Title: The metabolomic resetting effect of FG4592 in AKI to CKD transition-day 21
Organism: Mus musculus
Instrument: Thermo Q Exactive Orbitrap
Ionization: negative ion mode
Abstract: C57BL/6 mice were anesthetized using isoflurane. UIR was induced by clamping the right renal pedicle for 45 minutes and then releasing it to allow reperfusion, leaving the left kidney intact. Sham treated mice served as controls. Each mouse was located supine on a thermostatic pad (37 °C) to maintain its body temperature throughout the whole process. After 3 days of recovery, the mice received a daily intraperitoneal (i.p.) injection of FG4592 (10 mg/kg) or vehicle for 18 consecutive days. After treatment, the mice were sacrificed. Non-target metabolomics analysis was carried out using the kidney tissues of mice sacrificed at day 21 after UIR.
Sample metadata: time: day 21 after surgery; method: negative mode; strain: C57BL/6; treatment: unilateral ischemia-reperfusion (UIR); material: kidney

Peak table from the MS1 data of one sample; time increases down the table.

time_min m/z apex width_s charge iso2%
1.21 322.078 1.2e6 6 - -
1.21 98.954 8.2e5 5 - -
1.21 168.980 7.8e5 7 - -
1.21 316.044 7.0e5 6 - -
1.21 311.002 6.8e5 6 - -
1.24 300.049 2.3e6 4 - -
1.24 289.033 1.3e6 4 - -
1.24 188.056 9.5e5 6 - -
1.26 194.946 6.2e7 4 - -
1.26 176.935 3.2e7 4 - -
1.26 110.984 5.8e6 6 - -
1.26 196.894 3.1e6 4 - -
1.26 298.070 1.6e6 6 - -
1.26 171.005 1.2e6 6 - -
1.26 98.972 6.7e5 4 - -
1.29 96.968 5.6e7 6 - -
1.29 241.059 4.2e6 7 - -
1.29 505.989 1.8e6 7 - -
1.29 339.036 1.2e6 6 - -
1.31 146.045 1.3e8 6 1 1
1.31 132.029 7.8e7 6 1 1
1.31 193.035 3.9e7 6 1 -
1.31 140.010 1.2e7 6 - -
1.31 300.040 9.2e6 6 1 -
1.31 237.988 4.4e6 6 - -
1.31 250.057 3.0e6 6 - -
1.31 230.007 2.1e6 6 - -
1.31 289.116 1.7e6 6 - -
1.31 102.055 1.7e6 9 - -
1.31 115.002 1.3e6 6 - -
1.31 280.068 1.2e6 6 - -
1.31 333.060 1.1e6 4 - -
1.31 258.038 8.9e5 6 - -
1.31 124.006 6.0e5 6 - -
1.33 128.034 1.4e7 7 - -
1.33 168.042 9.4e6 6 - -
1.33 294.084 4.5e6 6 - -
1.33 302.065 3.4e6 6 - -
1.33 324.094 3.1e6 4 - -
1.33 228.064 3.0e6 6 - -
